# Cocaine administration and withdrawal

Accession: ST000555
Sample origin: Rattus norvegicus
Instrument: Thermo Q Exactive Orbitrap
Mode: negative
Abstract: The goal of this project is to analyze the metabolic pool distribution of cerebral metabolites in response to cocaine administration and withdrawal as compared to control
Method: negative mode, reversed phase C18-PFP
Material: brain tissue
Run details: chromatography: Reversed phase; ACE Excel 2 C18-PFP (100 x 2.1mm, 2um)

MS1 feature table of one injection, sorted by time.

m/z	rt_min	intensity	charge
524.4	5.61	1.2e4	-
405.6	5.61	1.1e4	-
538.1	5.62	3.1e4	-
423.5	5.62	2.9e4	-
263.1	5.62	2.5e4	-
728.6	5.62	2.2e4	-
900.7	5.62	2.2e4	-
985.7	5.62	1.7e4	-
293.1	5.62	1.5e4	-
101.0	5.62	1.3e4	-
684.2	5.62	1.2e4	-
557.9	5.62	1.1e4	-
797.7	5.62	9.3e3	-
726.7	5.63	3.0e4	-
213.2	5.63	2.2e4	-
773.5	5.63	1.9e4	-
981.2	5.63	1.7e4	-
883.1	5.63	1.6e4	-
373.3	5.63	1.2e4	-
910.4	5.63	8.9e3	-
923.5	5.63	4.6e4	1
661.7	5.63	3.9e4	-
542.0	5.63	2.9e4	-
225.3	5.63	2.9e4	-
891.2	5.63	2.3e4	-
528.0	5.63	2.2e4	1
562.4	5.63	2.1e4	-
700.6	5.63	2.1e4	-
580.2	5.63	1.9e4	-
791.6	5.63	1.6e4	-
431.3	5.63	1.4e4	-
919.5	5.63	1.1e4	-
926.9	5.63	1.1e4	-
812.7	5.63	9.1e3	-
962.2	5.63	9.1e3	-
716.5	5.63	7.7e3	-
416.2	5.63	6.6e3	-
954.0	5.63	6.6e3	-
157.1	5.64	2.3e4	-
896.9	5.64	2.0e4	-
